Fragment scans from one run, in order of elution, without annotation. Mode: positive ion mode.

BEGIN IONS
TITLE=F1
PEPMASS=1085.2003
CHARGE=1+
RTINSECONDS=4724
106.8899 89
129.0318 56
184.0731 999
270.1679 66
271.9825 63
282.3132 67
330.3098 66
355.6500 62
442.7317 66
496.6946 72
522.1320 58
566.0912 80
607.3754 66
693.7272 62
843.7809 57
1024.0061 72
1085.2010 369
END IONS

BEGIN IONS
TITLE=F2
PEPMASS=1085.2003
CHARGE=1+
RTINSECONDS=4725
338.6737 116
369.7489 115
523.5093 123
617.2345 107
738.8553 111
772.6696 144
841.8370 113
911.0946 106
967.6458 133
987.2062 164
1007.0295 186
1025.4077 338
1026.2468 175
1027.1852 189
1039.6196 141
1041.8854 231
1043.0797 164
1049.0474 218
1050.5830 106
1067.1543 999
1068.0226 916
1068.8333 111
END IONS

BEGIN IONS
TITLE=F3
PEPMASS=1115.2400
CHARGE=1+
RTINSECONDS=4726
503.3100 184
504.5319 169
721.4819 501
744.7788 223
775.7997 239
791.1041 184
814.7838 279
830.6390 218
832.7405 175
833.9580 219
931.8693 292
943.0164 229
965.8741 172
975.9452 227
1001.1810 241
1043.0907 228
1055.1169 465
1057.8843 190
1073.1227 203
1082.9657 231
1097.2108 999
1098.2375 534
END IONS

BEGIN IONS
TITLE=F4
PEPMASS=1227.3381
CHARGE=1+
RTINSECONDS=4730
616.8768 52
622.5249 46
649.6150 64
677.3630 51
681.5251 85
883.2533 57
901.7935 60
968.1670 51
983.4751 60
1013.0001 114
1049.4292 51
1096.3827 61
1125.2560 55
1140.0956 60
1142.9713 58
1153.2836 91
1167.5602 61
1174.5819 51
1181.5479 93
1200.2643 94
1209.6337 351
1210.5575 999
END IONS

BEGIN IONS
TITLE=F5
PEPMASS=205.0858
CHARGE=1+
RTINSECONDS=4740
113.1244 31
117.0430 24
123.1633 85
143.9143 48
147.1433 28
147.8260 45
149.1145 999
150.1330 39
163.0588 68
164.0687 242
177.1711 140
187.1882 192
188.1819 46
END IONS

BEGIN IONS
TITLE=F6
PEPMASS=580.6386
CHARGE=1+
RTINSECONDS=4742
268.2853 81
296.3378 136
297.2915 56
324.3497 149
325.3766 41
353.4367 37
419.8363 47
520.4066 42
521.2770 37
538.0961 38
562.7076 999
563.6707 532
564.4153 40
END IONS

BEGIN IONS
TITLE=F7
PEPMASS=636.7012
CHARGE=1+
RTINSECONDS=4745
324.3726 152
352.4187 162
576.5126 45
577.3022 47
581.3874 105
618.7592 999
619.7307 525
END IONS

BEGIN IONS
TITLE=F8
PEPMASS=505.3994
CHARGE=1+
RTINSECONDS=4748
139.0866 47
283.1424 51
285.2601 39
355.2188 61
371.3748 42
416.7592 40
417.4039 46
420.0533 108
420.9364 66
429.3194 38
431.4045 48
443.3330 77
444.2955 41
445.2511 313
446.1418 80
447.3996 182
461.4237 85
463.4474 61
469.5150 78
487.4286 999
488.2402 228
497.0762 148
END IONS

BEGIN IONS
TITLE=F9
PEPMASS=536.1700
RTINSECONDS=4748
149.0446 412
167.0550 128
221.0841 91
223.0630 88
239.0942 54
281.0505 510
299.0612 999
302.9075 50
320.9189 119
322.9143 74
341.0165 70
344.9755 136
358.8434 85
359.0279 151
415.0358 532
417.8564 356
433.8507 34
434.8589 66
451.8616 90
476.8694 669
477.8717 72
503.1066 80
END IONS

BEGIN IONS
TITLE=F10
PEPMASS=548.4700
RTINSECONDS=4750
264.2924 129
379.3144 72
418.2661 66
447.2900 87
463.3939 85
471.4400 95
473.8812 67
475.3180 454
487.6520 156
488.3171 296
489.2527 269
490.2912 137
491.2793 67
504.3617 76
505.1565 90
512.5325 95
513.5464 90
518.6932 78
530.5033 999
531.5352 551
532.5388 70
539.5085 66
END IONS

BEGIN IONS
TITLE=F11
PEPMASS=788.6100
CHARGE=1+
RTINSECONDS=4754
184.0005 999
184.9256 74
506.3451 21
603.5674 285
647.6504 27
728.5209 37
730.6573 32
769.9729 28
770.7908 99
771.8761 41
END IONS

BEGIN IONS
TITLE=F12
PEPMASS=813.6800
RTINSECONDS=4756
184.0480 999
185.1165 44
207.9917 44
390.3180 25
606.6893 53
726.6835 45
728.5543 48
753.7119 53
754.7776 73
755.8198 25
795.7670 367
796.6964 43
END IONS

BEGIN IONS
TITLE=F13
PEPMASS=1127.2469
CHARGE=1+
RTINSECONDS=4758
380.3455 232
384.4576 181
548.2942 184
631.6581 194
672.9926 248
734.6896 180
813.7252 234
824.2295 278
840.9712 199
843.0656 270
881.3289 200
956.0659 214
963.1359 249
1006.2396 237
1009.4381 300
1042.7108 402
1067.2992 560
1083.0808 179
1083.9762 239
1109.2582 999
1110.1202 817
1110.8007 271
END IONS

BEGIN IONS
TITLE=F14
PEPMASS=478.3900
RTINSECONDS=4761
138.0726 22
167.9929 24
263.8992 28
304.9033 125
322.9138 303
359.8459 40
360.8386 249
394.8402 36
403.7945 21
418.8553 194
419.8521 999
428.2391 21
437.8633 45
END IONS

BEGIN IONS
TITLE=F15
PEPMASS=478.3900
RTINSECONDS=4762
337.3518 170
351.0906 80
359.9927 101
361.0395 145
374.1784 114
377.3763 88
393.2704 93
417.1638 105
418.2248 377
419.1212 258
420.1283 288
421.1705 80
431.9529 103
433.3141 135
434.3364 126
435.2844 83
436.4110 112
437.1653 128
442.3563 133
447.4073 144
460.3917 999
461.4382 354
END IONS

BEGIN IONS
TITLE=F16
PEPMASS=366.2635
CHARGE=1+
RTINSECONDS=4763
218.2206 46
239.2608 59
240.2276 36
246.1751 39
248.0851 36
249.1320 38
279.2370 77
292.1529 43
295.2378 42
306.2187 354
307.0903 50
308.2022 126
310.2000 51
320.3696 89
321.2081 50
322.2764 92
324.2063 189
325.2003 46
330.3044 108
331.3314 83
348.2744 999
349.3366 488
END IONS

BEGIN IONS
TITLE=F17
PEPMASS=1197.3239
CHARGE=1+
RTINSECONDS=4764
505.5197 185
594.4809 191
834.3618 243
862.7019 152
884.9495 222
943.2560 218
947.6488 258
950.5653 156
1042.3169 184
1050.1344 191
1080.2750 277
1096.1729 228
1098.3760 190
1124.3751 173
1135.1652 202
1137.3176 311
1138.1520 328
1150.3889 151
1151.4548 508
1153.4525 377
1179.3392 999
1180.3859 475
END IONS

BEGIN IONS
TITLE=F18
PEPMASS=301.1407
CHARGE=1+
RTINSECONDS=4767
129.1320 44
156.1276 39
180.8931 45
182.0072 41
203.1133 68
213.2645 49
217.1786 54
225.1769 42
227.1388 65
231.0807 51
240.3049 301
241.1067 342
242.1977 71
243.0759 164
245.1381 65
255.2802 80
257.2957 171
259.1551 122
273.2987 47
283.0329 999
284.1231 108
284.9702 39
END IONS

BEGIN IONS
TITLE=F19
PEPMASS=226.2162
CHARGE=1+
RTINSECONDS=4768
86.0925 230
100.1022 152
114.1544 22
122.1428 24
123.1242 55
141.1227 116
150.1266 128
155.1697 35
166.0753 418
167.1525 999
167.9497 62
169.1787 37
180.1978 30
184.1459 51
184.9951 30
208.1735 225
209.1094 130
END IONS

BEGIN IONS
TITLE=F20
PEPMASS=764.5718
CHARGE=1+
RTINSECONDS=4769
102.1275 827
113.1390 87
121.0248 97
164.0080 141
184.0731 999
185.0773 271
186.0764 243
200.2110 103
351.0249 91
373.3816 93
417.3669 91
524.2747 95
545.2332 84
578.8054 89
648.7788 88
END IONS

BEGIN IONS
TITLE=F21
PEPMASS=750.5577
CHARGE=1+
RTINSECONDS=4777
184.0937 30
361.3306 79
387.4334 35
390.3281 220
412.3566 64
459.3177 34
587.6093 44
609.7013 93
626.6398 196
627.6996 38
652.1172 28
665.5502 35
672.8615 26
690.4236 114
691.4015 37
692.9976 29
706.6869 32
707.6125 999
715.2778 39
731.8790 51
732.6671 372
733.7506 71
END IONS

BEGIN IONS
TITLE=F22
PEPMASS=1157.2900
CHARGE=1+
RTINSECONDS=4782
546.3725 185
625.5118 225
808.8365 384
809.7047 197
823.0044 269
844.5798 383
873.5350 273
881.6924 235
888.0378 202
1006.2192 203
1069.7964 206
1083.4935 422
1097.0906 464
1098.1066 176
1104.5587 298
1110.9363 269
1111.7333 193
1121.1875 202
1122.2338 291
1127.8158 247
1139.1979 999
1140.0142 491
END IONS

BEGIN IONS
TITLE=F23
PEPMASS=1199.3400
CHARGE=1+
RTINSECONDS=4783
536.6843 245
632.1256 210
638.7190 135
771.3781 165
914.8489 139
918.8635 183
982.9576 115
997.7731 203
1045.2129 112
1065.4620 173
1075.9397 213
1077.1129 135
1084.1283 183
1094.2523 219
1112.6919 153
1114.7668 146
1155.3018 144
1156.3613 185
1164.1968 117
1172.3783 136
1181.3921 999
1182.2146 454
END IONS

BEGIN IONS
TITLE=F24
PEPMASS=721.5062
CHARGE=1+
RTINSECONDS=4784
184.0837 691
185.1108 146
534.5594 208
573.6118 120
580.6548 374
595.4156 547
596.5034 200
597.6545 368
617.5087 125
637.2178 131
643.6084 134
658.3572 137
661.3573 617
662.2400 159
663.3413 275
679.5052 171
685.8937 111
702.6819 553
703.7189 999
704.7676 540
705.6459 196
711.9214 131
END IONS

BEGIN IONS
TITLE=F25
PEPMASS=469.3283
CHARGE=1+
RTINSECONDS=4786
213.1206 95
283.2115 97
299.2666 92
329.2126 889
337.1988 88
353.4017 88
369.3234 124
381.3319 121
384.2080 97
385.3293 107
409.2468 930
410.2830 301
411.2083 353
425.3516 131
426.1974 125
427.3529 114
433.1584 144
450.4411 215
451.3936 999
452.4241 678
453.0395 111
460.4783 138
END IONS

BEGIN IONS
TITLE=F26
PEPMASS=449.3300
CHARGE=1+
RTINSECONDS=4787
143.0797 162
289.1725 577
290.1689 962
291.2529 999
307.3581 202
308.2739 490
309.3000 420
331.1054 182
332.2095 230
359.7803 185
361.3964 262
363.9665 150
365.2991 147
389.2683 954
390.1533 358
391.3759 522
403.3759 144
405.2104 205
407.2688 281
413.4044 382
430.8950 432
432.5026 580
END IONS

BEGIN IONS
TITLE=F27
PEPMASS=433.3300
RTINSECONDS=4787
98.9841 999
123.1173 22
149.0232 67
154.1201 36
208.9527 200
210.9499 268
212.9469 37
320.9173 41
322.9170 30
392.8474 34
END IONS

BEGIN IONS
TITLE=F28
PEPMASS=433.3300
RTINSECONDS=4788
85.1142 340
99.0816 156
127.0768 436
141.1613 532
149.0255 152
154.1099 94
208.9734 112
210.8609 142
275.1736 850
289.0576 999
293.1621 371
307.2337 183
318.9362 166
320.9079 995
322.9127 719
345.2442 103
373.1186 222
374.1552 88
375.1931 164
391.3153 100
415.3155 842
416.3043 597
END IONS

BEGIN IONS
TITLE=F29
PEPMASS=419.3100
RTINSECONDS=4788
117.0696 144
149.0229 166
335.8305 34
359.8426 40
360.8381 999
378.8474 41
END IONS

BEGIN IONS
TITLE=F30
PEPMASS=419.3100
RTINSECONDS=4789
85.0607 157
113.0662 35
117.1270 65
127.0831 487
148.9680 205
193.1283 33
221.0414 167
261.1581 32
273.0323 40
275.0888 999
289.1581 48
293.1575 385
297.1064 177
341.2253 37
345.1995 56
359.1887 218
360.9618 84
363.2303 43
375.1724 44
378.2726 34
401.3707 464
402.2802 65
END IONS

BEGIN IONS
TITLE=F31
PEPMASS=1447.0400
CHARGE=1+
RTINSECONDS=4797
575.6803 238
576.7227 126
806.8881 164
853.5028 787
854.6089 648
870.7133 144
871.4926 999
872.5481 740
873.7114 382
898.5569 150
899.8063 207
900.7383 178
1169.3960 128
1190.1436 134
1329.4906 126
1355.2321 148
1359.3062 188
1362.6228 137
1386.4172 146
1388.5798 183
1428.6578 470
1429.5601 430
END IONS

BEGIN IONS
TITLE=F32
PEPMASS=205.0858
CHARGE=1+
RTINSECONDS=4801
99.0485 29
105.1434 45
117.1456 31
147.0689 56
149.1010 999
161.1304 60
163.0432 33
169.1324 49
187.1836 360
188.1252 42
END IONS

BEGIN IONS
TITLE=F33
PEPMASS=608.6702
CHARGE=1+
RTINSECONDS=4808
296.3464 197
352.4232 290
552.4119 97
590.7482 999
591.7130 499
END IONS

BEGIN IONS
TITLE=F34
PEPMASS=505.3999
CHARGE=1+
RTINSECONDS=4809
281.1429 87
283.1602 179
361.4025 64
403.4105 59
417.2076 100
420.0983 75
428.2476 78
429.3598 109
431.2004 64
443.4118 85
444.6744 68
445.3746 361
446.2952 170
447.3951 71
448.1220 69
462.3527 61
463.3093 160
464.2478 113
469.4848 109
487.4043 999
488.3303 156
497.0282 325
END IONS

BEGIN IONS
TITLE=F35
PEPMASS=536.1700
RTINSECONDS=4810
149.0448 420
167.0552 140
221.0843 83
223.0635 95
239.0947 66
281.0509 550
299.0615 999
302.9088 53
320.9191 126
322.9152 51
341.0178 85
344.9760 136
358.8434 70
359.0283 159
415.0364 562
417.8566 336
433.8517 37
434.8601 60
451.8616 78
476.8699 624
477.8712 37
503.1076 85
END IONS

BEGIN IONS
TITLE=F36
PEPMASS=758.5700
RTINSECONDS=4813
184.0334 999
281.0518 441
281.9738 40
299.1407 39
341.0231 68
355.1172 60
364.3719 42
367.3944 35
392.3697 118
395.4811 38
415.0662 28
429.1332 186
503.1632 400
504.1907 40
617.6887 121
670.3170 29
698.6879 74
699.6110 57
700.7778 50
739.9530 36
740.8048 195
741.8196 78
END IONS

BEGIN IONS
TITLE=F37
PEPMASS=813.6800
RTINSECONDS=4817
184.0304 999
185.0379 27
207.9639 56
606.6654 45
628.6689 28
715.7179 45
725.8108 22
726.6271 64
728.6335 76
753.5182 69
754.7142 82
755.6405 32
795.7714 368
796.6526 41
END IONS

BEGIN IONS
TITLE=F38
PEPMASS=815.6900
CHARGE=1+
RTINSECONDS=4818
124.9997 59
184.0732 999
185.0768 81
END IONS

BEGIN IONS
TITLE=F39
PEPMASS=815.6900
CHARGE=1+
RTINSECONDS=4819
184.0193 999
184.9443 88
559.4976 21
630.6914 78
730.1898 35
755.3433 60
756.2004 40
757.7037 49
772.2272 25
797.2368 58
797.9436 317
798.8405 34
END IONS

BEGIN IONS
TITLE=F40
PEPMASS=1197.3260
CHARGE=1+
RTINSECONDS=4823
480.4753 194
606.6993 268
758.5327 193
828.8944 208
863.0170 218
1009.7729 204
1014.2891 298
1024.2974 214
1026.0126 561
1095.4103 368
1109.4203 350
1110.7925 548
1112.9648 267
1135.4141 412
1137.9731 215
1139.8810 304
1148.7104 232
1162.5131 316
1165.0670 242
1167.3933 418
1179.3092 995
1183.6223 999
END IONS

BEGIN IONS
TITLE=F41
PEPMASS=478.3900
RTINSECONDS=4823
167.9924 26
263.8997 27
304.9035 123
322.9144 325
360.8382 280
418.8543 153
419.8518 999
437.8646 31
END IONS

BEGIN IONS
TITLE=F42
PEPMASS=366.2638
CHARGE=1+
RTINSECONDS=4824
154.0911 41
198.1631 37
236.1018 40
239.2562 48
250.9334 39
254.2977 51
279.2409 56
282.2030 38
295.6753 50
304.1616 40
306.1132 379
307.1672 93
308.3293 101
309.0645 40
320.3413 73
322.3359 79
323.1894 44
324.3430 110
331.4006 114
338.3558 163
348.2712 999
349.2095 327
END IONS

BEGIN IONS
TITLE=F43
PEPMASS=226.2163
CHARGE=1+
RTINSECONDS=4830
86.0874 227
100.0763 146
123.1462 51
129.1380 20
141.1579 130
150.1260 150
154.1617 22
166.0921 536
167.1605 999
168.1470 58
180.2165 27
184.1932 44
185.0490 28
208.1244 181
209.2451 120
END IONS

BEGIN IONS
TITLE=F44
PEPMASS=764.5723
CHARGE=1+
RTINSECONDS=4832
184.1696 122
465.4618 101
493.5380 114
521.6319 112
579.3369 255
623.5573 481
625.7646 95
637.5952 114
640.6783 321
641.7897 140
679.4247 294
680.2532 111
703.9027 144
704.6624 224
705.5406 197
706.7329 160
720.3724 202
721.5178 611
728.7589 188
746.6499 999
747.6300 504
756.0529 122
END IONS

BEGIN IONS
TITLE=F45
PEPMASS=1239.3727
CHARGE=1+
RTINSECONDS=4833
491.2709 161
531.5387 212
603.1132 228
770.1843 192
889.7113 311
977.8884 176
989.5663 166
1037.8865 165
1066.9589 195
1089.0448 360
1090.9163 170
1126.5853 279
1142.0037 457
1147.4382 211
1154.6962 350
1180.5377 356
1182.0494 717
1191.7284 196
1193.8525 285
1195.4626 204
1221.4176 999
1222.3246 789
END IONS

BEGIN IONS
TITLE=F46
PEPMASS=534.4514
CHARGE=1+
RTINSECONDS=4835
182.9852 49
205.9757 50
216.8658 42
281.2280 54
288.9074 163
296.3307 111
300.9084 87
306.9184 114
318.9217 79
322.9167 67
347.9225 124
360.8392 92
385.1733 60
415.8591 419
416.8641 55
433.8695 178
447.1832 46
447.8577 62
474.8712 999
475.8703 236
492.8823 367
493.8784 99
END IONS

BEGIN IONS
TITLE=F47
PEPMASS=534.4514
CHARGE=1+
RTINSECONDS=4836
296.3694 256
343.3490 69
393.4140 102
415.9543 409
416.9620 121
420.2476 66
433.1867 93
434.2951 145
435.1960 83
446.7012 113
452.2580 80
458.1495 77
474.1616 921
475.0790 709
476.1789 413
490.2705 73
491.2930 108
492.7436 279
498.5167 99
499.4520 126
516.4626 999
517.5745 622
END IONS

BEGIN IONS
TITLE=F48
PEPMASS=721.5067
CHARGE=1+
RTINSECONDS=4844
184.0900 833
578.5132 237
580.7552 514
595.4661 730
596.4581 287
597.5710 623
617.3584 172
646.9890 172
657.7283 172
661.3759 771
662.3826 347
663.6514 575
675.4060 285
677.6218 210
679.5615 592
685.6077 284
687.1890 206
692.7094 170
702.9963 593
703.7418 999
704.7384 784
705.6796 180
END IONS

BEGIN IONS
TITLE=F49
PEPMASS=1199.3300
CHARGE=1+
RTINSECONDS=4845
478.5555 169
518.7356 284
752.5741 219
812.2073 220
883.6276 382
924.6780 175
952.2344 170
998.0569 178
1014.1655 166
1028.3286 385
1029.8434 248
1035.3441 211
1040.2675 176
1085.3459 182
1114.5085 417
1116.5774 187
1139.0398 383
1139.8524 252
1140.6343 206
1142.0388 161
1181.2738 999
1190.7937 326
END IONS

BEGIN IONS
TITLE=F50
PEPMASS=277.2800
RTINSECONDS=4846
132.1395 381
146.1181 999
146.8289 38
203.1615 46
217.1644 44
219.2369 25
221.2451 30
231.2725 20
235.2212 36
259.2901 144
260.2404 21
END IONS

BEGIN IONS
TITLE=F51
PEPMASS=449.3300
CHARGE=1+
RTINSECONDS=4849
99.1207 105
141.1435 338
142.1671 411
143.0401 118
290.2243 485
291.2327 391
308.3137 160
309.2540 152
361.2191 150
365.0456 79
375.4058 83
389.2572 399
390.2759 211
391.2870 226
403.4617 121
406.2247 124
408.2344 112
413.1730 121
419.2071 127
431.3992 999
432.3163 282
433.1737 115
END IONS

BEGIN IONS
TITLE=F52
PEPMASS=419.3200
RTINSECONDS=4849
117.0697 131
149.0230 183
335.8286 22
359.8331 41
360.8381 999
378.8482 37
END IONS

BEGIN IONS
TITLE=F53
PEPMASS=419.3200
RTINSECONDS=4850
85.0942 167
117.0135 77
127.0523 577
149.0019 278
221.0724 105
261.2193 55
275.0857 999
275.8917 51
293.2237 348
297.1894 212
345.2017 71
359.2011 274
360.1065 109
361.1696 154
363.3137 52
373.4153 41
376.3923 61
377.2961 86
383.3228 64
384.3416 44
401.2804 547
402.2979 127
END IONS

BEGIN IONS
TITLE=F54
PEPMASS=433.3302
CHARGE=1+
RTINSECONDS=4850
98.9840 999
133.0854 21
149.0227 57
154.1201 34
208.9527 113
210.9494 165
END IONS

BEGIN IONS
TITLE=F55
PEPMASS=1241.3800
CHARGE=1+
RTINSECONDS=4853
680.6790 294
892.1372 352
903.7432 258
983.3938 218
986.8496 231
1039.5547 207
1044.2379 156
1077.1744 165
1113.5920 186
1154.4796 200
1156.9958 319
1165.1250 445
1180.0916 210
1181.5343 518
1196.7306 308
1197.4211 230
1199.2661 162
1201.3508 167
1206.0781 411
1213.4508 413
1223.2225 524
1224.3474 999
END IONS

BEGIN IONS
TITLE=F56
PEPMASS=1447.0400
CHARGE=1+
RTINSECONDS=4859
575.7485 119
576.6987 202
717.6143 186
774.7013 119
843.7131 106
853.7639 218
854.6350 184
871.6611 786
872.7145 999
873.8219 113
881.6224 106
1013.6909 150
1213.3435 108
1344.5707 194
1362.0923 109
1372.7913 121
1385.7386 143
1387.3812 173
1388.6233 132
1390.6696 108
1428.6611 290
1429.8054 433
END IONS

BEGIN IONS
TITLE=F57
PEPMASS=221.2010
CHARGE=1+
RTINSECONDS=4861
109.1066 72
111.0339 26
118.1419 147
122.1568 27
137.0908 97
147.1637 66
151.1446 40
159.1443 34
161.1330 337
161.9514 60
163.0420 83
164.9647 89
175.2030 78
177.1958 36
178.1327 40
179.1232 215
179.9478 70
186.1210 50
193.1949 246
202.1412 56
203.1051 999
204.0822 94
END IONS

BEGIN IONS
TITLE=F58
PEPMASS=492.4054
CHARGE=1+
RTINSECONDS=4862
343.2029 59
360.2350 33
364.8865 39
388.3244 32
391.2390 35
404.1606 30
407.1689 73
416.2425 38
418.1851 37
432.1196 302
433.2728 134
434.2854 102
435.2239 42
447.3664 999
448.2752 77
449.3461 42
450.2511 56
464.5010 41
474.3486 352
475.3095 260
476.3156 30
483.4452 61
END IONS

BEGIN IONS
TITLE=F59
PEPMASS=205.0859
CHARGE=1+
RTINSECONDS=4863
102.1051 22
130.0354 41
135.1301 37
145.1116 244
146.8605 113
149.0302 999
159.1889 99
162.0677 43
163.1790 153
163.9688 162
186.1959 30
187.1981 246
188.1865 31
END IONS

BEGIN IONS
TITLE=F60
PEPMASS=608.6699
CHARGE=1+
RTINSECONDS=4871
296.3377 216
352.4303 244
353.4336 55
552.3843 79
590.7523 999
591.7545 471
END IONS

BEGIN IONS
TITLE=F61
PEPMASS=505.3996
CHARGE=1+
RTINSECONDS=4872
221.2439 62
253.0863 61
282.0720 63
283.1228 187
355.2065 82
364.4323 80
387.1914 63
389.2900 74
417.0782 149
419.3829 82
420.1319 72
431.3171 121
445.2066 474
446.0354 109
447.2081 238
460.9919 80
463.1046 112
475.0705 91
487.4444 999
488.2810 152
489.2462 94
497.0247 264
END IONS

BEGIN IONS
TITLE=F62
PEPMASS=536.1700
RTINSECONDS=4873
149.0447 505
167.0553 193
221.0844 95
223.0635 94
225.0425 41
239.0946 65
281.0508 530
299.0613 999
302.9077 45
320.9188 109
322.9146 67
326.9649 42
341.0174 62
344.9760 261
358.8436 117
359.0278 161
392.8503 49
415.0362 365
417.8568 360
434.8590 41
451.8623 57
476.8697 248
END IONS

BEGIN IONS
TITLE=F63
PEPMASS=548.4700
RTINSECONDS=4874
95.0854 320
97.0993 215
100.9799 210
101.9897 235
121.1016 244
123.1163 260
145.9071 265
162.2003 248
262.7878 230
264.2664 534
265.0547 199
280.1316 236
305.1386 262
332.9723 221
354.6880 225
417.8523 330
474.8730 356
548.4667 999
END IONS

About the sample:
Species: Homo sapiens
Acquired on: LTQ Orbitrap Velos
Study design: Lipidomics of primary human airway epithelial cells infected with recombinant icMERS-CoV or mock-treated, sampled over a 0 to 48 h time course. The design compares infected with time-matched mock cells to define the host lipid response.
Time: 0 h
Material: primary human airway epithelial cells
Method: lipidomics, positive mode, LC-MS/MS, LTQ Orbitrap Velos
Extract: MPLEx chloroform/methanol, lipid phase
Treatment: icMERS-CoV infection
Dataset: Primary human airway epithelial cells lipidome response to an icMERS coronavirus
